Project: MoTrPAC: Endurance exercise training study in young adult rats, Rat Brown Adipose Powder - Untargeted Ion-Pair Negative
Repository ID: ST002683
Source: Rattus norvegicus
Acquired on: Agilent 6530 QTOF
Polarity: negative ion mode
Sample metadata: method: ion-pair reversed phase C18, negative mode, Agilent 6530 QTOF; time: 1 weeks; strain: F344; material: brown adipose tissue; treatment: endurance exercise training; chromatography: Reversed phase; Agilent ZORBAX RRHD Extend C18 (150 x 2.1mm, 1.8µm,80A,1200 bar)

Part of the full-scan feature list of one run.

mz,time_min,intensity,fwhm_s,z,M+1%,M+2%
847.054,13.39,2.7e3,38,-,-,-
859.053,13.39,2.7e3,24,-,-,-
588.034,13.39,2.6e3,10,-,-,-
881.052,13.39,2.6e3,46,-,-,-
730.052,13.39,2.5e3,17,-,-,-
879.055,13.39,2.5e3,42,-,-,-
665.034,13.41,6.4e3,48,-,-,-
727.034,13.41,6.2e3,51,-,-,-
651.031,13.41,5.7e3,60,-,-,-
695.032,13.41,5.7e3,51,1,47,-
629.031,13.41,5.6e3,56,-,-,-
597.027,13.41,5.6e3,54,1,55,-
595.028,13.41,5.1e3,64,-,-,-
617.026,13.41,5.1e3,61,1,46,-
705.038,13.41,5.0e3,56,-,-,-
559.019,13.41,4.4e3,39,-,-,-
753.044,13.41,4.3e3,54,-,-,-
783.048,13.41,4.3e3,37,-,-,-
497.014,13.41,3.3e3,27,-,-,-
539.016,13.41,3.2e3,12,-,-,-
610.037,13.41,2.9e3,41,-,-,-
650.030,13.41,2.7e3,37,-,-,-
582.021,13.41,2.6e3,26,-,-,-
877.055,13.41,2.4e3,35,-,-,-
854.193,13.42,1.2e4,9,1,36,-
601.027,13.42,7.2e3,43,-,-,-
587.020,13.42,6.5e3,44,-,-,-
655.037,13.42,6.1e3,41,-,-,-
691.036,13.42,5.6e3,58,1,50,-
711.036,13.42,5.5e3,46,1,46,-
611.026,13.42,5.4e3,29,-,-,-
639.036,13.42,5.1e3,45,-,-,-
673.036,13.42,5.0e3,57,-,-,-
755.043,13.42,4.7e3,54,-,-,-
685.041,13.42,4.6e3,25,1,60,-
699.033,13.42,4.6e3,24,1,56,-
515.014,13.42,4.4e3,19,-,-,-
761.042,13.42,4.4e3,48,-,-,-
573.014,13.42,4.4e3,25,-,-,-
531.015,13.42,4.2e3,21,-,-,-
749.044,13.42,4.2e3,52,-,-,-
603.019,13.42,4.0e3,30,-,-,-
634.034,13.42,3.1e3,34,-,-,-
457.006,13.42,2.9e3,21,-,-,-
662.038,13.42,2.9e3,32,-,-,-
463.004,13.42,2.8e3,23,-,-,-
592.033,13.42,2.6e3,52,-,-,-
716.048,13.42,2.6e3,27,-,-,-
668.049,13.42,2.6e3,15,-,-,-
638.040,13.42,2.6e3,38,-,-,-
889.053,13.42,2.5e3,16,-,-,-
636.039,13.42,2.4e3,10,-,-,-
458.239,13.44,5.0e3,5,-,-,-
773.042,13.44,5.0e3,36,-,-,-
757.039,13.44,4.9e3,51,1,47,99
611.037,13.44,4.9e3,14,-,-,-
771.044,13.44,4.8e3,49,-,-,-
703.043,13.44,4.4e3,15,-,-,-
533.015,13.44,4.0e3,20,-,-,-
449.150,13.44,3.6e3,4,-,-,-
849.051,13.44,2.9e3,33,-,-,-
455.006,13.44,2.4e3,15,-,-,-
1158.724,13.46,7.1e3,5,-,-,-
678.288,13.46,6.1e3,5,1,27,-
697.036,13.46,5.7e3,45,-,-,-
677.033,13.46,5.6e3,62,-,-,-
777.040,13.46,4.0e3,48,-,-,-
623.021,13.46,3.9e3,22,-,-,-
817.050,13.46,3.5e3,46,-,-,-
672.044,13.46,3.1e3,37,-,-,-
558.327,13.47,1.3e4,5,1,30,-
681.264,13.47,7.1e3,6,1,39,-
663.028,13.47,5.4e3,48,1,60,-
631.025,13.47,5.2e3,37,-,-,-
649.030,13.47,5.2e3,43,-,-,-
751.043,13.47,4.7e3,19,-,-,-
837.051,13.47,3.4e3,49,-,-,-
827.048,13.47,3.4e3,53,-,-,-
843.057,13.47,3.3e3,32,-,-,-
477.010,13.47,3.1e3,17,-,-,-
861.057,13.47,2.5e3,42,-,-,-
871.057,13.47,2.5e3,50,-,-,-
865.052,13.47,2.4e3,55,-,-,-
685.241,13.49,1.3e4,8,1,40,-
633.030,13.49,6.3e3,52,-,-,-
745.035,13.49,5.2e3,52,-,-,-
765.043,13.49,5.0e3,45,-,-,-
737.042,13.49,4.8e3,56,1,50,-
717.039,13.49,4.6e3,47,-,-,-
797.048,13.49,3.7e3,48,-,-,-
819.046,13.49,3.5e3,38,-,-,-
541.006,13.49,3.4e3,22,-,-,-
553.013,13.49,3.4e3,24,-,-,-
815.049,13.49,3.4e3,48,-,-,-
748.048,13.49,2.9e3,40,-,-,-
892.210,13.49,2.9e3,9,-,-,-
853.049,13.49,2.6e3,47,-,-,-
756.052,13.49,2.5e3,19,-,-,-
764.042,13.49,2.4e3,18,-,-,-
555.012,13.51,5.7e3,13,3,70,-
725.037,13.51,5.3e3,48,-,-,-
613.025,13.51,4.8e3,16,-,-,-
805.049,13.51,4.0e3,49,1,52,88
795.045,13.51,3.8e3,39,-,-,-
801.045,13.51,3.6e3,51,-,-,-
525.012,13.51,3.5e3,15,-,-,-
781.048,13.51,3.5e3,29,1,74,-
829.057,13.51,3.3e3,26,1,60,-
501.004,13.51,3.2e3,19,-,-,-
678.038,13.51,3.1e3,17,-,-,-
616.033,13.51,2.7e3,44,-,-,-
979.591,13.52,1.2e4,3,-,-,-
498.289,13.52,1.0e4,6,1,32,-
619.025,13.52,6.7e3,42,-,-,-
683.035,13.52,6.3e3,48,1,49,-
637.021,13.52,6.3e3,12,-,-,-
687.032,13.52,5.9e3,48,-,-,-
693.035,13.52,5.3e3,37,-,-,-
721.039,13.52,5.0e3,55,1,57,-
599.021,13.52,4.8e3,30,1,58,-
655.022,13.52,4.8e3,26,-,-,-
731.036,13.52,4.7e3,22,-,-,-
793.041,13.52,3.8e3,37,-,-,-
799.048,13.52,3.8e3,52,-,-,-
821.049,13.52,3.5e3,51,1,67,-
561.016,13.52,3.2e3,21,-,-,-
712.043,13.52,3.2e3,26,-,-,-
835.054,13.52,3.0e3,36,1,69,-
851.051,13.52,3.0e3,50,-,-,-
708.043,13.52,3.0e3,21,-,-,-
654.039,13.52,2.5e3,36,-,-,-
610.026,13.52,2.5e3,18,-,-,-
645.030,13.54,6.2e3,56,-,-,-
669.030,13.54,5.8e3,57,1,53,-
739.040,13.54,5.0e3,35,-,-,-
675.033,13.54,4.9e3,28,-,-,-
713.032,13.54,4.8e3,49,-,-,-
779.045,13.54,4.3e3,47,-,-,-
809.044,13.54,3.9e3,52,1,63,97
551.015,13.54,3.5e3,7,-,-,-
690.044,13.54,3.2e3,39,-,-,-
642.037,13.54,3.2e3,26,-,-,-
628.031,13.54,3.1e3,21,-,-,-
839.058,13.54,2.8e3,5,-,-,-
867.053,13.54,2.7e3,45,-,-,-
511.014,13.54,2.5e3,6,-,-,-
855.054,13.54,2.4e3,19,-,-,-
1036.568,13.56,1.1e4,4,1,67,-
546.304,13.56,9.6e3,5,1,34,-
974.166,13.56,7.5e3,6,1,38,-
1121.545,13.56,6.1e3,5,1,73,-
715.037,13.56,5.6e3,48,-,-,-
733.037,13.56,5.6e3,48,1,51,-
747.041,13.56,5.0e3,46,-,-,-
681.031,13.56,5.0e3,58,1,65,-
763.040,13.56,4.0e3,57,-,-,-
706.044,13.56,3.4e3,40,-,-,-
564.227,13.56,3.3e3,4,-,-,-
696.037,13.56,3.2e3,20,-,-,-
760.046,13.56,3.2e3,42,-,-,-
478.316,13.56,3.1e3,4,-,-,-
632.026,13.56,2.9e3,54,-,-,-
831.062,13.56,2.8e3,20,-,-,-
718.045,13.56,2.7e3,41,-,-,-
668.036,13.56,2.7e3,48,-,-,-
756.045,13.56,2.7e3,28,-,-,-
606.028,13.56,2.4e3,38,-,-,-
804.211,13.57,1.3e4,6,1,37,-
889.189,13.57,9.9e3,6,1,38,-
1059.143,13.57,5.6e3,6,1,42,-
701.033,13.57,5.2e3,58,-,-,-
703.038,13.57,4.9e3,54,1,57,-
707.037,13.57,4.9e3,32,-,-,-
1144.121,13.57,4.9e3,6,1,45,-
729.039,13.57,4.7e3,52,1,61,-
791.041,13.57,4.3e3,37,-,-,-
775.043,13.57,4.1e3,44,-,-,-
785.048,13.57,3.9e3,49,-,-,-
630.035,13.57,3.2e3,26,-,-,-
746.043,13.57,2.9e3,38,-,-,-
539.010,13.57,2.8e3,18,-,-,-
762.048,13.57,2.8e3,45,-,-,-
754.049,13.57,2.7e3,53,-,-,-
794.057,13.57,2.5e3,10,-,-,-
447.134,13.59,7.6e3,5,-,-,-
783.055,13.59,4.5e3,20,-,-,-
789.045,13.59,4.4e3,53,-,-,-
698.043,13.59,3.5e3,29,-,-,-
869.057,13.59,2.9e3,49,-,-,-
716.050,13.59,2.8e3,8,-,-,-
510.130,13.59,2.8e3,4,-,-,-
758.053,13.59,2.7e3,6,-,-,-
796.045,13.59,2.4e3,18,-,-,-
787.046,13.61,4.8e3,45,-,-,-
667.025,13.61,4.1e3,26,-,-,-
732.043,13.61,3.4e3,17,-,-,-
702.048,13.61,3.2e3,18,-,-,-
692.046,13.61,3.2e3,19,-,-,-
646.032,13.61,3.1e3,50,-,-,-
720.043,13.61,3.1e3,39,-,-,-
658.041,13.61,3.0e3,44,-,-,-
744.050,13.61,2.9e3,14,-,-,-
666.036,13.61,2.8e3,48,-,-,-
694.039,13.61,2.7e3,17,-,-,-
686.050,13.61,2.7e3,15,-,-,-
752.049,13.61,2.6e3,48,-,-,-
688.046,13.61,2.5e3,35,-,-,-
780.052,13.61,2.4e3,34,-,-,-
679.036,13.62,5.3e3,51,1,54,-
615.022,13.62,4.4e3,14,-,-,-
740.047,13.62,3.4e3,32,-,-,-
644.035,13.62,3.1e3,23,-,-,-
670.041,13.62,3.1e3,41,-,-,-
664.033,13.62,2.9e3,24,-,-,-
726.048,13.62,2.8e3,10,-,-,-
778.051,13.62,2.5e3,43,-,-,-
788.060,13.62,2.5e3,29,-,-,-
868.063,13.64,4.1e3,24,-,-,-
595.016,13.64,3.3e3,12,-,-,-
545.010,13.64,2.9e3,15,-,-,-
688.035,13.64,2.9e3,16,-,-,-
676.038,13.64,2.8e3,46,-,-,-
776.052,13.64,2.8e3,26,-,-,-
736.049,13.64,2.7e3,34,-,-,-
634.023,13.64,2.5e3,25,-,-,-
786.056,13.64,2.5e3,22,-,-,-
316.920,13.66,7.7e3,24,-,-,-
445.200,13.66,5.6e3,5,-,-,-
231.943,13.66,5.5e3,24,-,-,-
773.052,13.66,4.9e3,6,1,51,-
430.291,13.66,3.7e3,6,-,-,-
674.040,13.66,3.1e3,52,-,-,-
790.052,13.66,3.1e3,39,-,-,-
798.054,13.66,2.6e3,43,-,-,-
756.055,13.66,2.6e3,8,-,-,-
841.063,13.66,2.4e3,8,-,-,-
911.763,13.67,9.9e3,11,-,-,-
1166.696,13.67,5.5e3,10,-,-,-
724.044,13.67,3.3e3,45,-,-,-
652.034,13.67,3.1e3,42,-,-,-
742.052,13.67,2.8e3,10,-,-,-
660.039,13.67,2.8e3,61,-,-,-
714.035,13.67,2.8e3,8,-,-,-
1123.001,13.67,2.8e3,14,-,-,-
738.045,13.67,2.7e3,25,-,-,-
811.059,13.67,2.5e3,13,-,-,-
750.046,13.67,2.5e3,41,-,-,-
778.042,13.67,2.4e3,9,-,-,-
826.785,13.69,1.1e4,22,-,-,-
996.742,13.69,9.4e3,10,-,-,-
1081.719,13.69,7.2e3,11,-,-,-
362.158,13.69,6.5e3,5,-,-,-
359.183,13.69,4.4e3,4,-,-,-
225.926,13.69,3.4e3,21,-,-,-
710.043,13.69,3.2e3,36,-,-,-
728.041,13.69,2.9e3,37,-,-,-
768.053,13.69,2.9e3,17,-,-,-
650.021,13.69,2.8e3,23,-,-,-
744.038,13.69,2.7e3,12,-,-,-
764.052,13.69,2.5e3,19,-,-,-
519.005,13.69,2.5e3,16,-,-,-
571.853,13.71,1.3e4,23,-,-,-
656.830,13.71,1.2e4,23,-,-,-
637.016,13.71,4.9e3,13,-,-,-
565.010,13.71,3.2e3,14,-,-,-
772.051,13.71,3.0e3,35,-,-,-
616.021,13.71,2.6e3,14,-,-,-
630.024,13.71,2.4e3,9,-,-,-
685.027,13.72,3.4e3,11,-,-,-
591.012,13.72,3.1e3,18,-,-,-
613.018,13.72,3.1e3,17,-,-,-
726.035,13.72,2.5e3,10,-,-,-
784.055,13.72,2.5e3,51,-,-,-
834.060,13.72,2.5e3,15,-,-,-
741.808,13.74,1.2e4,22,-,-,-
599.015,13.74,3.8e3,12,1,52,-
635.018,13.74,3.6e3,9,-,-,-
497.279,13.74,3.5e3,13,-,-,-
708.038,13.74,2.8e3,17,-,-,-
806.056,13.74,2.8e3,34,-,-,-
742.040,13.74,2.6e3,14,-,-,-
575.012,13.74,2.6e3,10,-,-,-
811.045,13.74,2.5e3,13,-,-,-
758.044,13.74,2.5e3,24,-,-,-
537.343,13.76,9.5e3,5,1,40,-
581.250,13.76,3.3e3,8,-,-,-
775.037,13.76,3.0e3,11,-,-,-
716.042,13.76,2.4e3,8,-,-,-
621.359,13.77,4.4e3,4,1,44,-
621.008,13.77,2.9e3,17,-,-,-
539.003,13.77,2.5e3,14,-,-,-
543.010,13.77,2.4e3,13,-,-,-
401.898,13.79,1.2e4,22,-,-,-
486.876,13.79,1.1e4,23,-,-,-
838.542,13.79,8.3e3,6,1,60,-
515.312,13.79,5.6e3,5,-,-,-
796.495,13.79,5.2e3,5,1,35,-
782.479,13.79,4.9e3,5,-,-,-
525.342,13.79,4.9e3,4,-,-,-
141.017,13.79,4.3e3,8,-,-,-
667.014,13.79,3.1e3,12,-,-,-
712.411,13.79,2.9e3,8,-,-,-
779.049,13.79,2.7e3,9,-,-,-
323.186,13.81,4.5e3,4,-,-,-
730.041,13.81,2.5e3,16,-,-,-
740.037,13.81,2.4e3,8,-,-,-
964.267,13.82,4.4e3,6,1,52,-
623.007,13.82,3.4e3,12,-,-,-
789.043,13.82,2.8e3,10,-,-,-
569.007,13.82,2.5e3,12,-,-,-
988.267,13.86,5.0e3,7,1,45,-
655.008,13.86,3.0e3,8,-,-,-
661.014,13.86,2.9e3,11,-,-,-
745.028,13.86,2.8e3,12,-,-,-
531.298,13.86,2.7e3,9,-,-,-
664.022,13.86,2.4e3,6,-,-,-
514.359,13.87,3.6e3,4,-,-,-
496.275,13.89,1.2e4,14,-,-,-
287.121,13.89,1.1e4,4,-,-,-
389.308,13.89,2.6e3,21,-,-,-
551.326,13.89,2.4e3,4,-,-,-
472.255,13.89,2.4e3,23,-,-,-
1081.716,13.91,5.8e3,9,-,-,-
1038.020,13.91,3.1e3,26,-,-,-
473.220,13.91,3.1e3,15,-,-,-
426.260,13.92,3.4e3,5,-,-,-
1117.052,13.94,2.5e3,16,-,-,-
923.172,13.96,1.2e4,6,1,39,-
1104.541,13.96,1.2e4,8,-,-,-
1008.150,13.96,8.7e3,7,1,32,-
1093.123,13.96,7.8e3,7,-,-,-
511.299,13.96,7.5e3,6,1,46,-
1178.101,13.96,6.0e3,7,-,-,-
1179.088,13.96,3.1e3,10,-,-,-
391.288,13.96,3.0e3,27,-,-,-
1189.516,13.97,1.0e4,8,-,-,-
580.290,13.97,8.6e3,6,1,29,-
468.260,13.97,3.4e3,15,-,-,-
467.285,13.97,2.6e3,21,-,-,-
1143.051,13.97,2.4e3,12,-,-,-
1139.048,13.97,2.4e3,11,-,-,-
130.940,14.01,1.2e4,60,-,-,-
1157.014,14.01,3.3e3,8,-,-,-
1147.050,14.02,2.7e3,13,-,-,-
1161.056,14.02,2.4e3,17,-,-,-
511.280,14.07,1.2e4,7,-,-,-
1114.999,14.07,3.3e3,36,-,-,-
467.265,14.07,3.1e3,22,-,-,-
1147.010,14.07,2.8e3,6,-,-,-
1191.015,14.07,2.8e3,8,-,-,-
402.282,14.07,2.6e3,47,-,-,-
1103.011,14.07,2.6e3,6,-,-,-
1083.010,14.07,2.5e3,6,-,-,-
1029.002,14.07,2.5e3,9,-,-,-
1141.008,14.07,2.4e3,7,-,-,-
1079.007,14.07,2.4e3,7,-,-,-
545.287,14.09,5.0e3,5,1,40,-
389.293,14.09,3.5e3,9,-,-,-
1111.006,14.09,3.2e3,21,-,-,-
1097.001,14.09,2.8e3,15,-,-,-
990.240,14.09,2.7e3,6,-,-,-
1035.005,14.09,2.5e3,6,-,-,-
1054.995,14.11,3.4e3,32,-,-,-
1086.994,14.11,3.3e3,25,-,-,-
1073.000,14.11,3.2e3,13,-,-,-
1179.001,14.11,3.1e3,7,-,-,-
1088.990,14.11,3.0e3,36,-,-,-
1094.989,14.11,2.9e3,12,-,-,-
1018.987,14.11,2.5e3,32,-,-,-
512.262,14.12,8.1e3,5,1,25,-
534.238,14.12,5.6e3,5,-,-,-
1122.971,14.12,4.3e3,22,-,-,-
704.185,14.12,3.5e3,4,-,-,-
1040.990,14.12,3.3e3,22,-,-,-
446.289,14.12,3.2e3,5,1,38,-
472.240,14.12,2.7e3,22,-,-,-
1069.002,14.12,2.6e3,10,-,-,-
1134.016,14.12,2.6e3,11,-,-,-
974.987,14.12,2.4e3,37,-,-,-
1146.992,14.14,3.6e3,31,-,-,-
1175.001,14.14,3.6e3,32,-,-,-
1122.013,14.14,2.7e3,14,-,-,-
449.310,14.14,2.6e3,5,-,-,-
1064.015,14.14,2.5e3,10,-,-,-
656.801,14.16,1.3e4,27,-,-,-
1062.991,14.16,3.2e3,19,-,-,-
1129.009,14.16,3.2e3,12,-,-,-
1066.996,14.16,2.8e3,38,-,-,-
996.988,14.16,2.5e3,31,-,-,-
825.982,14.16,2.5e3,19,1,53,-
401.881,14.17,1.1e4,37,-,-,-
996.693,14.17,1.1e4,20,-,-,-
471.241,14.17,5.8e3,21,-,-,-
1116.999,14.17,3.7e3,34,-,-,-
1137.000,14.17,3.6e3,28,-,-,-
1070.992,14.17,3.2e3,27,-,-,-
1024.991,14.17,2.9e3,28,1,92,91
1047.002,14.17,2.9e3,12,-,-,-
1142.996,14.17,2.9e3,32,-,-,-
1036.992,14.17,2.9e3,30,-,-,-
